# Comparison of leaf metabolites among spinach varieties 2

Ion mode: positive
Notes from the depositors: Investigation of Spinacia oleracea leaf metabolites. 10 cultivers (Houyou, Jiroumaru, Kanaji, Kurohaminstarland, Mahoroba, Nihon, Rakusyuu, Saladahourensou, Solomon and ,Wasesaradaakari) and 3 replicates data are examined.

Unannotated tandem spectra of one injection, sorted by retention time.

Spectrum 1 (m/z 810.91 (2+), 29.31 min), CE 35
MZ = np.array([665.91, 666.56, 679.84, 680.52, 722.72, 736.59, 737.41, 788.06, 1164.52, 1165.56])
ab = np.array([10, 9, 33, 26, 17, 100, 10, 19, 17, 8])

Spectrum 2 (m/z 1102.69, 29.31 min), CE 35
MZ = np.array([485.32, 486.31, 607.35, 647.35, 648.33, 665.28, 666.40, 1044.58, 1083.78, 1084.65])
ab = np.array([20, 18, 10, 25, 21, 100, 79, 21, 14, 34])

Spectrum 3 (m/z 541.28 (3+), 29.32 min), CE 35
MZ = np.array([482.22, 491.61, 498.10, 509.82, 525.91, 582.98, 626.45, 680.39, 736.78, 737.47])
ab = np.array([2, 13, 4, 10, 6, 2, 2, 5, 100, 9])

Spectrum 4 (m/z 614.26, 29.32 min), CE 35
MZ = np.array([395.31, 399.28, 400.41, 452.21, 479.04, 531.06, 548.06, 567.46, 596.59, 597.37])
ab = np.array([17, 20, 22, 22, 26, 20, 44, 19, 100, 73])

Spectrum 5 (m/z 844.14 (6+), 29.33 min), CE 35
MZ = np.array([685.41, 742.01, 814.45, 895.43, 910.72, 923.59, 951.90, 972.81, 991.84, 1085.63])
ab = np.array([23, 57, 85, 100, 18, 19, 18, 18, 48, 99])

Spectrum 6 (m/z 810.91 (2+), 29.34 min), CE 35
MZ = np.array([665.83, 680.09, 722.64, 736.63, 737.45, 788.14, 793.62, 1065.43, 1164.53, 1165.56])
ab = np.array([7, 45, 12, 100, 8, 20, 7, 7, 18, 9])

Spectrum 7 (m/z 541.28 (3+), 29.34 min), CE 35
MZ = np.array([484.17, 491.58, 498.22, 509.95, 525.91, 583.05, 626.42, 680.27, 736.78, 737.40])
ab = np.array([1, 11, 3, 7, 6, 2, 2, 6, 100, 10])

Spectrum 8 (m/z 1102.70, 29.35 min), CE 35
MZ = np.array([485.34, 486.36, 608.49, 647.36, 648.37, 665.33, 666.36, 893.39, 1044.38, 1084.65])
ab = np.array([19, 19, 12, 22, 27, 63, 100, 10, 31, 44])

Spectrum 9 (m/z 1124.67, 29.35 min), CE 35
MZ = np.array([864.56, 994.55, 995.70, 1038.67, 1065.84, 1066.69, 1067.63, 1096.89, 1105.79, 1106.83])
ab = np.array([2, 3, 6, 6, 50, 100, 3, 3, 10, 27])

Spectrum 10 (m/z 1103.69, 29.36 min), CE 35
MZ = np.array([485.31, 486.28, 648.37, 649.31, 665.30, 666.29, 667.23, 1045.52, 1084.57, 1085.69])
ab = np.array([14, 19, 18, 19, 44, 100, 69, 22, 17, 55])

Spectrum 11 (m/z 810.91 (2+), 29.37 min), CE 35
MZ = np.array([665.82, 680.11, 722.71, 736.40, 737.10, 788.17, 793.22, 1164.62, 1165.62, 1221.55])
ab = np.array([17, 100, 26, 98, 87, 25, 13, 33, 18, 13])

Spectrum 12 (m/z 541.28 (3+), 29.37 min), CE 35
MZ = np.array([491.47, 497.73, 498.39, 509.87, 524.81, 525.93, 626.31, 680.25, 736.76, 737.46])
ab = np.array([15, 2, 2, 10, 1, 6, 1, 4, 100, 6])

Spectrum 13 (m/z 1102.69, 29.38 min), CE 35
MZ = np.array([485.34, 486.35, 647.28, 648.34, 665.31, 666.27, 1043.42, 1044.44, 1083.55, 1084.59])
ab = np.array([20, 15, 32, 22, 100, 57, 16, 14, 21, 35])

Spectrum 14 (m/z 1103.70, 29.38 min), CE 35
MZ = np.array([486.30, 647.26, 648.24, 649.42, 665.39, 666.26, 667.33, 893.44, 1045.48, 1085.64])
ab = np.array([25, 22, 23, 26, 54, 100, 73, 19, 27, 50])

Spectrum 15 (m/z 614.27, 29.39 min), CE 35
MZ = np.array([188.42, 450.42, 451.30, 555.21, 568.29, 572.01, 586.16, 595.13, 596.52, 597.42])
ab = np.array([10, 12, 37, 11, 16, 25, 11, 13, 100, 11])

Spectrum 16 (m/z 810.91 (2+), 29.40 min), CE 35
MZ = np.array([666.07, 680.09, 722.67, 736.33, 737.03, 788.16, 793.50, 1065.53, 1164.49, 1221.60])
ab = np.array([25, 79, 18, 100, 69, 24, 14, 13, 22, 10])

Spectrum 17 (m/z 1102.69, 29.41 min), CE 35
MZ = np.array([485.33, 486.31, 647.29, 648.29, 665.33, 666.34, 1043.53, 1044.52, 1083.58, 1084.70])
ab = np.array([24, 20, 31, 25, 100, 76, 13, 19, 25, 40])

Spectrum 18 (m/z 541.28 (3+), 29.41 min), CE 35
MZ = np.array([456.21, 482.30, 491.58, 498.10, 509.94, 525.98, 583.27, 626.42, 680.21, 736.88])
ab = np.array([1, 2, 14, 4, 8, 6, 2, 1, 6, 100])

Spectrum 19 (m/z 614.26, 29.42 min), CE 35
MZ = np.array([334.44, 397.21, 399.30, 450.41, 452.33, 557.35, 583.01, 592.79, 596.59, 597.37])
ab = np.array([29, 42, 53, 54, 57, 33, 38, 57, 90, 100])

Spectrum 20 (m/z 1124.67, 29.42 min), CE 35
MZ = np.array([994.61, 995.68, 1037.64, 1038.65, 1065.72, 1066.66, 1095.62, 1096.73, 1105.63, 1106.66])
ab = np.array([4, 7, 2, 3, 60, 100, 2, 4, 14, 27])

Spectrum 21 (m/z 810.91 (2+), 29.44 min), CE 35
MZ = np.array([666.04, 679.86, 680.55, 722.71, 736.31, 736.99, 788.12, 1164.51, 1165.52, 1221.55])
ab = np.array([21, 58, 39, 29, 100, 93, 32, 25, 20, 15])

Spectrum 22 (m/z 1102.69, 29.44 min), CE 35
MZ = np.array([485.29, 486.27, 647.28, 648.38, 665.29, 666.31, 892.56, 1044.43, 1083.83, 1084.72])
ab = np.array([29, 21, 22, 29, 95, 100, 15, 24, 11, 42])

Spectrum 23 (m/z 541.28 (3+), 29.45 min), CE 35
MZ = np.array([482.10, 491.60, 498.13, 509.84, 525.88, 583.14, 626.41, 680.09, 736.77, 737.47])
ab = np.array([2, 14, 4, 10, 6, 2, 2, 5, 100, 10])

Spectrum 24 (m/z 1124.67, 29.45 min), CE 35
MZ = np.array([898.60, 994.58, 995.63, 1038.65, 1065.64, 1066.61, 1095.62, 1096.65, 1105.66, 1106.65])
ab = np.array([2, 5, 8, 3, 64, 100, 2, 3, 13, 29])

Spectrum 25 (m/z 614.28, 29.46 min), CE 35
MZ = np.array([399.68, 400.57, 401.40, 450.33, 451.33, 525.56, 582.45, 583.49, 596.10, 605.19])
ab = np.array([61, 43, 42, 33, 37, 43, 32, 38, 100, 49])

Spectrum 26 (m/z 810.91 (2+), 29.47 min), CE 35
MZ = np.array([665.90, 680.05, 722.60, 736.56, 737.45, 788.18, 1065.51, 1164.55, 1165.51, 1221.51])
ab = np.array([9, 47, 13, 100, 9, 18, 8, 20, 7, 7])

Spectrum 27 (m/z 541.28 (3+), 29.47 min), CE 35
MZ = np.array([405.24, 456.13, 482.40, 491.51, 497.97, 509.98, 525.81, 583.54, 680.41, 736.84])
ab = np.array([1, 2, 2, 9, 3, 7, 8, 1, 3, 100])

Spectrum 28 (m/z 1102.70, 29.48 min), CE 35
MZ = np.array([485.24, 486.30, 647.31, 648.40, 665.26, 666.36, 892.44, 1044.46, 1083.68, 1084.59])
ab = np.array([22, 25, 31, 29, 90, 100, 16, 25, 15, 47])

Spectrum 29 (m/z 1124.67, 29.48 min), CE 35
MZ = np.array([994.65, 995.62, 1037.67, 1038.62, 1065.65, 1066.64, 1095.66, 1096.64, 1105.82, 1106.76])
ab = np.array([3, 7, 2, 3, 53, 100, 2, 4, 16, 23])

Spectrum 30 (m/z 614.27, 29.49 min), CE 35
MZ = np.array([401.18, 451.46, 526.82, 530.91, 567.20, 581.97, 591.29, 596.42, 597.39, 605.12])
ab = np.array([77, 41, 40, 63, 84, 100, 70, 76, 82, 81])

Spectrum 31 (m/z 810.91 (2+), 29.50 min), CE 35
MZ = np.array([666.07, 680.06, 722.53, 736.38, 737.01, 788.13, 1065.50, 1164.63, 1165.59, 1221.54])
ab = np.array([24, 86, 18, 100, 84, 26, 12, 29, 10, 11])

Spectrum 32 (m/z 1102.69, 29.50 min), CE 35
MZ = np.array([485.31, 486.33, 647.28, 648.28, 665.26, 666.37, 892.37, 1044.48, 1083.56, 1084.67])
ab = np.array([31, 23, 32, 19, 100, 82, 13, 18, 16, 48])

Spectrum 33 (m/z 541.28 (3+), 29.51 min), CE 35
MZ = np.array([456.21, 482.22, 491.65, 498.06, 509.84, 525.98, 583.09, 680.31, 736.83, 737.46])
ab = np.array([2, 2, 17, 4, 9, 6, 2, 5, 100, 10])

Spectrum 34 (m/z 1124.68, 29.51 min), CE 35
MZ = np.array([994.57, 995.56, 1037.71, 1038.72, 1065.72, 1066.64, 1095.65, 1096.67, 1105.67, 1106.70])
ab = np.array([8, 6, 4, 4, 100, 96, 4, 4, 23, 24])

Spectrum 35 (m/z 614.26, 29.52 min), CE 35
MZ = np.array([372.08, 398.41, 400.31, 451.31, 540.02, 567.18, 582.38, 592.74, 596.34, 597.11])
ab = np.array([33, 34, 36, 46, 34, 32, 100, 48, 68, 64])

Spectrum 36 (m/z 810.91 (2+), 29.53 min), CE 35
MZ = np.array([666.10, 680.18, 722.66, 736.58, 737.44, 788.11, 793.31, 1164.53, 1165.56, 1221.61])
ab = np.array([12, 57, 14, 100, 9, 19, 9, 17, 9, 8])

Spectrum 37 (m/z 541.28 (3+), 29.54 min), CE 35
MZ = np.array([491.58, 498.04, 509.86, 525.89, 583.13, 626.28, 680.27, 736.78, 737.41, 1222.77])
ab = np.array([13, 5, 11, 6, 2, 1, 7, 100, 18, 1])

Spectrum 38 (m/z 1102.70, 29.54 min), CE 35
MZ = np.array([485.31, 486.27, 647.38, 648.45, 665.33, 666.27, 892.40, 1044.53, 1084.04, 1084.79])
ab = np.array([23, 16, 22, 18, 75, 100, 12, 18, 17, 28])

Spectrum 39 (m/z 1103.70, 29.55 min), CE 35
MZ = np.array([486.36, 487.39, 648.37, 649.34, 665.62, 666.39, 667.43, 893.54, 1045.48, 1085.58])
ab = np.array([21, 17, 31, 25, 82, 89, 100, 20, 48, 77])

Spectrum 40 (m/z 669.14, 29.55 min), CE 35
MZ = np.array([230.11, 241.14, 259.13, 269.09, 287.09, 314.04, 323.09, 331.12, 332.10, 347.08])
ab = np.array([3, 2, 2, 6, 2, 3, 13, 4, 4, 100])

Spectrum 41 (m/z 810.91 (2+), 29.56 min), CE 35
MZ = np.array([666.08, 680.09, 722.62, 736.56, 788.03, 793.26, 1065.58, 1164.56, 1165.49, 1221.60])
ab = np.array([12, 53, 14, 100, 19, 9, 8, 20, 7, 8])

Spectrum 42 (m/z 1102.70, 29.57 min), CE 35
MZ = np.array([485.33, 486.24, 647.36, 648.30, 665.31, 666.43, 892.43, 1044.57, 1083.79, 1084.71])
ab = np.array([24, 24, 33, 29, 96, 100, 14, 22, 15, 43])

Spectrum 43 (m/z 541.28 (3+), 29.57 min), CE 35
MZ = np.array([491.54, 498.05, 509.80, 525.81, 583.27, 626.30, 680.31, 736.86])
ab = np.array([10, 3, 11, 5, 1, 1, 6, 100])

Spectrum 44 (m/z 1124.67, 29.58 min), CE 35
MZ = np.array([864.52, 994.65, 995.62, 1037.66, 1038.68, 1065.62, 1066.66, 1096.65, 1105.75, 1106.66])
ab = np.array([3, 5, 6, 3, 3, 58, 100, 5, 14, 27])

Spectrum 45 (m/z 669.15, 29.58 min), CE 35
MZ = np.array([230.08, 241.09, 259.13, 269.13, 305.07, 314.09, 323.15, 331.06, 332.04, 347.10])
ab = np.array([3, 2, 2, 5, 2, 3, 11, 4, 3, 100])

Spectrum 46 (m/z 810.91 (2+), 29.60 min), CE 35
MZ = np.array([666.08, 679.94, 680.60, 722.71, 736.57, 737.50, 788.13, 1065.44, 1164.56, 1165.57])
ab = np.array([10, 30, 17, 14, 100, 11, 18, 8, 17, 8])

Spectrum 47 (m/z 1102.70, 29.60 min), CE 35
MZ = np.array([485.26, 486.31, 647.33, 648.31, 665.28, 666.38, 1043.43, 1044.50, 1083.61, 1084.59])
ab = np.array([21, 18, 33, 21, 100, 56, 15, 14, 23, 29])

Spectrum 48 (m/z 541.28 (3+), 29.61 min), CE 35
MZ = np.array([475.38, 482.29, 491.56, 498.02, 509.95, 525.78, 533.66, 582.88, 680.23, 736.87])
ab = np.array([1, 2, 13, 3, 11, 5, 2, 2, 3, 100])

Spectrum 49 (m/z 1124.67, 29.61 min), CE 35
MZ = np.array([864.59, 994.66, 995.55, 1037.61, 1038.63, 1065.64, 1066.62, 1096.65, 1105.67, 1106.63])
ab = np.array([3, 6, 6, 3, 4, 76, 100, 4, 18, 27])

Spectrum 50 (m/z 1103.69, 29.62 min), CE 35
MZ = np.array([485.43, 486.38, 647.45, 648.37, 649.35, 665.38, 666.30, 667.39, 1045.47, 1085.65])
ab = np.array([23, 20, 19, 29, 26, 68, 100, 74, 50, 54])

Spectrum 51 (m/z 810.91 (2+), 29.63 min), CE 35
MZ = np.array([666.01, 679.91, 680.61, 722.68, 736.33, 737.09, 788.17, 793.66, 1164.60, 1165.65])
ab = np.array([25, 58, 35, 18, 93, 100, 32, 18, 32, 15])

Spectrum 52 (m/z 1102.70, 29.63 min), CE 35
MZ = np.array([485.25, 486.25, 607.41, 647.37, 648.42, 665.32, 666.30, 1044.40, 1084.05, 1084.77])
ab = np.array([24, 17, 12, 23, 27, 72, 100, 27, 12, 41])

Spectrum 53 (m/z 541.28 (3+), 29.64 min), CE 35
MZ = np.array([475.04, 491.61, 498.04, 509.93, 525.96, 583.18, 680.25, 736.79, 737.46, 1222.69])
ab = np.array([1, 14, 3, 12, 5, 2, 4, 100, 9, 1])

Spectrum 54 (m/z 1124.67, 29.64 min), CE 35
MZ = np.array([863.53, 994.63, 995.73, 1037.60, 1038.67, 1065.63, 1066.63, 1096.63, 1105.65, 1106.71])
ab = np.array([2, 6, 5, 2, 4, 66, 100, 4, 16, 26])

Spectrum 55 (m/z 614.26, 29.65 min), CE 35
MZ = np.array([399.25, 451.63, 452.48, 479.14, 567.16, 581.21, 591.03, 595.32, 596.16, 597.07])
ab = np.array([42, 32, 60, 29, 34, 35, 51, 24, 100, 37])

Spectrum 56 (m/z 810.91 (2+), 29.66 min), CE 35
MZ = np.array([665.91, 680.08, 722.52, 736.59, 737.45, 788.13, 793.13, 1065.53, 1164.50, 1165.56])
ab = np.array([8, 43, 8, 100, 11, 15, 7, 8, 18, 9])

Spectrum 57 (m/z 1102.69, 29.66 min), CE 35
MZ = np.array([485.35, 486.32, 647.29, 648.28, 665.32, 666.26, 1043.74, 1044.60, 1083.68, 1084.70])
ab = np.array([26, 24, 32, 31, 90, 100, 11, 19, 12, 45])

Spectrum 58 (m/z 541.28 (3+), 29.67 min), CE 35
MZ = np.array([456.20, 482.08, 491.59, 497.99, 509.90, 525.83, 583.07, 680.20, 736.82, 737.52])
ab = np.array([1, 1, 12, 3, 11, 6, 2, 6, 100, 6])

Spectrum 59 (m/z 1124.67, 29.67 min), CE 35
MZ = np.array([994.68, 995.68, 1037.66, 1038.70, 1065.68, 1066.67, 1095.67, 1096.77, 1105.68, 1106.71])
ab = np.array([8, 7, 3, 5, 98, 100, 4, 4, 20, 26])

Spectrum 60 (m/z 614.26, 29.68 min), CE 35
MZ = np.array([399.39, 400.18, 451.19, 452.14, 566.78, 567.40, 595.41, 596.50, 597.16, 605.04])
ab = np.array([47, 28, 47, 36, 62, 30, 30, 100, 28, 99])

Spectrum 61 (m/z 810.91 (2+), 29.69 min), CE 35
MZ = np.array([665.84, 680.09, 722.52, 736.58, 737.49, 788.08, 1065.47, 1164.52, 1165.58, 1221.58])
ab = np.array([7, 48, 11, 100, 9, 17, 8, 18, 10, 7])

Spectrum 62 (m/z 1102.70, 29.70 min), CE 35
MZ = np.array([485.34, 486.32, 647.32, 648.39, 665.32, 666.31, 1043.50, 1044.52, 1083.52, 1084.55])
ab = np.array([19, 18, 33, 15, 100, 59, 14, 13, 21, 31])

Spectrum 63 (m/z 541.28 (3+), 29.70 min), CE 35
MZ = np.array([404.86, 482.22, 491.54, 497.99, 509.93, 525.50, 526.16, 583.10, 680.20, 736.85])
ab = np.array([1, 2, 11, 3, 10, 3, 4, 3, 4, 100])

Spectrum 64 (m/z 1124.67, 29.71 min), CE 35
MZ = np.array([863.67, 994.60, 995.60, 1038.70, 1065.63, 1066.66, 1067.70, 1096.74, 1105.63, 1106.68])
ab = np.array([2, 4, 8, 3, 44, 100, 2, 4, 10, 27])

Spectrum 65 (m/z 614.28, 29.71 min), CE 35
MZ = np.array([483.00, 539.98, 566.91, 568.74, 582.08, 591.43, 595.54, 596.23, 597.01, 604.44])
ab = np.array([60, 50, 33, 62, 87, 69, 45, 34, 100, 54])

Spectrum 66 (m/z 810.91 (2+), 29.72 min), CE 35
MZ = np.array([666.02, 680.10, 722.58, 736.36, 737.05, 788.11, 793.14, 1065.55, 1164.52, 1165.57])
ab = np.array([17, 78, 20, 100, 75, 28, 16, 12, 23, 12])

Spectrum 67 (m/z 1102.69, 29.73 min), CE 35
MZ = np.array([485.34, 486.38, 647.31, 648.24, 665.31, 666.32, 892.41, 1043.45, 1044.47, 1084.64])
ab = np.array([20, 17, 24, 20, 100, 58, 13, 11, 16, 28])

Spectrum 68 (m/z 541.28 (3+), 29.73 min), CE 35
MZ = np.array([491.43, 498.63, 509.87, 525.85, 529.28, 583.01, 679.78, 680.46, 736.34, 736.96])
ab = np.array([22, 2, 17, 10, 2, 4, 2, 5, 51, 100])

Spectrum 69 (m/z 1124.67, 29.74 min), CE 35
MZ = np.array([864.71, 994.60, 995.64, 1038.65, 1065.63, 1066.62, 1095.56, 1096.65, 1105.68, 1106.70])
ab = np.array([3, 6, 7, 3, 74, 100, 2, 4, 17, 25])

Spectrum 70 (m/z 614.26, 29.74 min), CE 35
MZ = np.array([398.30, 449.25, 451.00, 539.39, 566.71, 588.37, 589.31, 592.57, 596.38, 597.47])
ab = np.array([100, 52, 49, 41, 73, 55, 42, 45, 83, 61])

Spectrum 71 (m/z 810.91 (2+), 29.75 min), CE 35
MZ = np.array([666.01, 679.87, 680.52, 736.59, 737.45, 788.13, 793.64, 1164.53, 1165.54, 1221.60])
ab = np.array([14, 33, 23, 100, 8, 14, 8, 17, 9, 6])

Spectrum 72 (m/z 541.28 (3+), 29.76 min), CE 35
MZ = np.array([404.87, 482.25, 491.63, 498.02, 509.96, 525.93, 582.90, 680.35, 736.81, 737.45])
ab = np.array([2, 1, 11, 3, 6, 7, 1, 5, 100, 8])

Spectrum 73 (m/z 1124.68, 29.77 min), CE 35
MZ = np.array([994.62, 995.76, 1037.68, 1038.62, 1065.77, 1066.66, 1095.60, 1096.65, 1105.68, 1106.67])
ab = np.array([7, 6, 3, 4, 100, 79, 3, 3, 20, 23])

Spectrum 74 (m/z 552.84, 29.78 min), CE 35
MZ = np.array([426.08, 451.31, 457.26, 460.84, 468.08, 481.36, 495.92, 498.29, 519.76, 533.67])
ab = np.array([100, 41, 61, 46, 61, 51, 63, 41, 64, 91])

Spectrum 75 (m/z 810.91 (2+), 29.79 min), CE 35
MZ = np.array([666.08, 680.11, 680.97, 722.54, 736.38, 737.03, 788.16, 1065.43, 1164.54, 1165.59])
ab = np.array([18, 72, 13, 14, 100, 65, 25, 12, 27, 14])

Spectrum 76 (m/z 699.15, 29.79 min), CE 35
MZ = np.array([260.10, 289.18, 299.22, 314.19, 317.01, 331.12, 332.21, 335.06, 347.09, 353.16])
ab = np.array([9, 2, 2, 4, 2, 6, 4, 2, 100, 17])

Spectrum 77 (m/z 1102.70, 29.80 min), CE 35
MZ = np.array([485.34, 486.33, 647.30, 648.33, 665.35, 666.39, 892.45, 1044.57, 1083.85, 1084.71])
ab = np.array([31, 27, 36, 36, 100, 96, 18, 24, 16, 56])

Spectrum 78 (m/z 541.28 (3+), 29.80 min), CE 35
MZ = np.array([489.39, 491.67, 498.08, 509.93, 526.08, 583.01, 626.31, 680.28, 680.98, 736.92])
ab = np.array([1, 13, 3, 9, 4, 2, 1, 4, 1, 100])

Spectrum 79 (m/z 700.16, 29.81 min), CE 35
MZ = np.array([260.10, 261.20, 314.16, 331.16, 332.13, 335.09, 347.15, 348.13, 353.12, 354.05])
ab = np.array([9, 2, 4, 6, 5, 2, 100, 24, 17, 3])

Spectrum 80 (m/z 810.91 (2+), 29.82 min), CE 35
MZ = np.array([666.07, 679.88, 680.49, 736.32, 736.98, 788.19, 793.53, 1065.46, 1164.50, 1165.54])
ab = np.array([27, 62, 43, 87, 100, 32, 13, 16, 27, 14])

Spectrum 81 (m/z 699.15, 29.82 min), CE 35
MZ = np.array([260.10, 289.16, 299.17, 314.05, 317.16, 331.11, 332.07, 335.08, 347.15, 353.13])
ab = np.array([9, 2, 2, 4, 2, 5, 4, 2, 100, 14])

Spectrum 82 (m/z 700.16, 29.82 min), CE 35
MZ = np.array([260.10, 261.24, 314.12, 315.23, 331.06, 332.15, 347.16, 348.13, 353.04, 354.15])
ab = np.array([11, 5, 5, 4, 6, 7, 100, 64, 18, 8])

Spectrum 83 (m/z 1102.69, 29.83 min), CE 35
MZ = np.array([485.28, 486.30, 647.30, 648.33, 665.30, 666.42, 892.35, 1044.38, 1083.62, 1084.65])
ab = np.array([22, 20, 34, 19, 100, 60, 13, 18, 26, 35])

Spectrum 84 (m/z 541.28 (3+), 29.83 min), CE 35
MZ = np.array([491.55, 497.97, 509.92, 525.98, 529.74, 583.18, 680.22, 736.42, 737.11, 1222.55])
ab = np.array([17, 4, 13, 4, 2, 2, 5, 25, 100, 2])

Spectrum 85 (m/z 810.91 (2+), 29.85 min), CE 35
MZ = np.array([666.01, 680.10, 722.63, 736.58, 737.47, 787.87, 788.65, 1065.40, 1164.52, 1165.59])
ab = np.array([14, 46, 14, 100, 10, 11, 12, 9, 16, 12])

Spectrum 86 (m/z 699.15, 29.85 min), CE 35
MZ = np.array([260.10, 289.04, 299.08, 314.07, 317.15, 331.08, 332.25, 335.08, 347.09, 353.14])
ab = np.array([8, 2, 2, 4, 2, 6, 3, 2, 100, 14])

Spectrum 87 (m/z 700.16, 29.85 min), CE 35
MZ = np.array([260.08, 261.13, 314.15, 315.21, 331.21, 332.16, 347.11, 348.20, 353.10, 354.10])
ab = np.array([10, 6, 4, 5, 7, 8, 100, 71, 16, 10])

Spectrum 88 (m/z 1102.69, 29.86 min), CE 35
MZ = np.array([485.31, 486.32, 647.34, 648.38, 665.23, 666.28, 892.36, 1044.50, 1083.57, 1084.67])
ab = np.array([20, 19, 33, 15, 100, 50, 14, 12, 21, 21])

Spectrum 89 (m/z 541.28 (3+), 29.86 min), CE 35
MZ = np.array([456.28, 491.56, 498.06, 509.91, 525.95, 533.51, 626.40, 680.35, 736.84, 737.49])
ab = np.array([2, 12, 7, 8, 7, 2, 2, 6, 100, 8])

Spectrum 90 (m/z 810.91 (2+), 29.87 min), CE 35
MZ = np.array([666.10, 680.19, 722.67, 736.34, 737.02, 788.08, 793.51, 1065.50, 1164.57, 1165.58])
ab = np.array([18, 74, 21, 100, 67, 25, 10, 9, 23, 13])

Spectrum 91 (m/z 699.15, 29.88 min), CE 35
MZ = np.array([260.17, 271.23, 289.20, 299.19, 314.06, 331.11, 332.06, 335.09, 347.13, 353.05])
ab = np.array([9, 2, 2, 2, 4, 6, 3, 3, 100, 16])

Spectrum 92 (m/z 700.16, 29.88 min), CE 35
MZ = np.array([260.11, 261.15, 314.13, 315.18, 331.09, 332.10, 347.15, 348.14, 353.10, 354.14])
ab = np.array([9, 4, 5, 2, 6, 7, 100, 47, 15, 6])

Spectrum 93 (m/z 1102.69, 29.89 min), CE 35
MZ = np.array([485.31, 486.31, 647.32, 648.44, 665.33, 666.45, 1043.44, 1044.47, 1083.56, 1084.65])
ab = np.array([20, 13, 25, 12, 100, 43, 10, 10, 19, 27])

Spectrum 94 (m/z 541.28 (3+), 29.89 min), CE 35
MZ = np.array([482.40, 491.53, 498.44, 509.81, 525.71, 583.17, 680.31, 728.20, 736.79, 737.46])
ab = np.array([2, 9, 2, 9, 8, 1, 7, 1, 100, 9])

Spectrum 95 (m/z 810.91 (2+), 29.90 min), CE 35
MZ = np.array([666.06, 680.11, 722.49, 736.60, 737.46, 787.86, 788.59, 793.08, 1164.55, 1165.55])
ab = np.array([12, 47, 8, 100, 10, 9, 9, 7, 14, 10])

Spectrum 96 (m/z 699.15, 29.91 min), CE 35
MZ = np.array([260.12, 289.12, 297.10, 299.15, 314.12, 331.07, 332.18, 335.02, 347.18, 353.09])
ab = np.array([9, 1, 2, 2, 6, 6, 4, 2, 100, 14])

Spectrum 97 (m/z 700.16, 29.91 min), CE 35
MZ = np.array([260.10, 261.16, 314.16, 315.21, 331.18, 332.21, 347.13, 348.10, 353.11, 354.08])
ab = np.array([9, 6, 5, 4, 6, 6, 100, 68, 14, 10])

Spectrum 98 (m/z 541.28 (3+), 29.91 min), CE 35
MZ = np.array([456.42, 482.16, 491.52, 498.36, 509.80, 525.64, 529.40, 583.10, 680.16, 736.75])
ab = np.array([1, 2, 12, 2, 7, 7, 2, 2, 7, 100])

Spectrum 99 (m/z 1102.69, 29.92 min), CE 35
MZ = np.array([485.23, 486.26, 647.41, 648.35, 665.31, 666.40, 892.49, 1044.57, 1083.82, 1084.65])
ab = np.array([21, 20, 26, 27, 73, 100, 12, 20, 11, 46])

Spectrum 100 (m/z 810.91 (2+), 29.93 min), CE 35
MZ = np.array([666.09, 679.87, 680.57, 722.53, 736.29, 737.01, 787.93, 788.55, 1164.56, 1165.56])
ab = np.array([24, 50, 35, 18, 100, 91, 22, 12, 25, 15])

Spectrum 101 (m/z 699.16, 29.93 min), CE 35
MZ = np.array([260.05, 289.04, 299.08, 314.13, 317.16, 331.05, 332.17, 335.15, 347.12, 353.05])
ab = np.array([8, 3, 2, 6, 2, 6, 3, 3, 100, 15])

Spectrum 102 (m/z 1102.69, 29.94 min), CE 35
MZ = np.array([485.27, 486.32, 647.28, 648.29, 665.31, 666.32, 892.47, 1044.56, 1083.72, 1084.65])
ab = np.array([24, 20, 29, 21, 100, 69, 14, 18, 20, 37])

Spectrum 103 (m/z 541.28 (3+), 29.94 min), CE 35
MZ = np.array([456.14, 482.37, 491.49, 497.98, 509.83, 525.85, 626.39, 680.31, 736.83, 737.45])
ab = np.array([1, 1, 13, 3, 10, 9, 2, 6, 100, 7])

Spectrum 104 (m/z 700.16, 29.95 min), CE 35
MZ = np.array([260.18, 261.08, 314.08, 315.12, 331.07, 332.08, 347.15, 348.14, 353.15, 354.14])
ab = np.array([9, 8, 4, 5, 5, 10, 100, 88, 15, 13])

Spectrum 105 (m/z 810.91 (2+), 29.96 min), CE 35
MZ = np.array([666.19, 680.08, 722.69, 736.37, 737.01, 788.21, 793.18, 1065.48, 1164.61, 1165.62])
ab = np.array([16, 80, 19, 100, 78, 24, 12, 12, 27, 14])

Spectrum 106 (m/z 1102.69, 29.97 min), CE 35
MZ = np.array([485.33, 486.27, 607.35, 647.29, 648.31, 665.29, 666.37, 1043.57, 1083.71, 1084.72])
ab = np.array([22, 18, 12, 31, 16, 100, 59, 15, 23, 35])

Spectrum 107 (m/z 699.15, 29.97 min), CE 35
MZ = np.array([260.13, 271.18, 289.16, 299.17, 314.20, 331.14, 332.24, 335.12, 347.12, 353.21])
ab = np.array([10, 2, 2, 2, 5, 7, 4, 2, 100, 16])

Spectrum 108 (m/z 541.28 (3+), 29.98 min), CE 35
MZ = np.array([456.13, 482.39, 491.65, 498.07, 509.95, 525.98, 583.03, 680.49, 736.98, 1222.52])
ab = np.array([2, 2, 16, 5, 9, 4, 3, 5, 100, 2])

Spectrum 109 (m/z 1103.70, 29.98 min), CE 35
MZ = np.array([486.29, 487.39, 608.50, 648.36, 649.35, 665.43, 666.33, 667.30, 1045.46, 1085.63])
ab = np.array([22, 19, 12, 28, 17, 40, 95, 100, 36, 71])

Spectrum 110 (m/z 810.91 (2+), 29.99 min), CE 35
MZ = np.array([680.09, 722.56, 736.60, 737.40, 788.13, 793.38, 1065.53, 1164.57, 1165.59, 1221.64])
ab = np.array([46, 9, 100, 9, 18, 12, 8, 18, 8, 6])

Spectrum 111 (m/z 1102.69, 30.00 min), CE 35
MZ = np.array([485.24, 486.26, 647.36, 648.43, 665.27, 666.36, 892.43, 1044.41, 1083.60, 1084.66])
ab = np.array([25, 20, 32, 25, 100, 90, 14, 23, 14, 43])

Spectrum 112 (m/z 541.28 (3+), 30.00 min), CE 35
MZ = np.array([491.46, 497.72, 498.39, 509.95, 525.93, 626.33, 679.84, 680.49, 736.72, 737.53])
ab = np.array([16, 2, 3, 10, 8, 2, 2, 6, 100, 8])

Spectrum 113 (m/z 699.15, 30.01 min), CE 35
MZ = np.array([260.21, 273.24, 289.23, 299.17, 314.11, 331.11, 332.17, 335.13, 347.09, 353.04])
ab = np.array([8, 2, 2, 3, 5, 6, 3, 3, 100, 18])

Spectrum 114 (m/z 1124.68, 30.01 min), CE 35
MZ = np.array([863.58, 994.58, 995.70, 1037.76, 1038.69, 1065.68, 1066.67, 1095.68, 1105.66, 1106.69])
ab = np.array([3, 8, 7, 3, 3, 97, 100, 3, 22, 24])

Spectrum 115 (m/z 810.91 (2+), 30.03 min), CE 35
MZ = np.array([666.04, 680.08, 722.61, 736.58, 737.44, 787.89, 788.65, 793.20, 1164.55, 1165.54])
ab = np.array([15, 47, 14, 100, 11, 11, 10, 8, 16, 10])

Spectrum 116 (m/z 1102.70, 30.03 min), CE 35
MZ = np.array([339.29, 485.35, 486.30, 647.33, 648.40, 665.42, 666.44, 892.65, 1044.43, 1084.61])
ab = np.array([11, 19, 20, 25, 31, 100, 97, 9, 27, 45])

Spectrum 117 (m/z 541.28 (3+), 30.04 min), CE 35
MZ = np.array([474.96, 491.56, 498.10, 509.95, 525.95, 583.06, 626.29, 680.27, 736.77, 737.43])
ab = np.array([2, 16, 5, 13, 6, 2, 2, 7, 100, 10])

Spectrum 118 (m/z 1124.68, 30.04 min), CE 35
MZ = np.array([994.66, 995.67, 1037.82, 1038.69, 1065.72, 1066.66, 1067.60, 1096.73, 1105.69, 1106.71])
ab = np.array([4, 7, 2, 4, 53, 100, 2, 4, 11, 25])
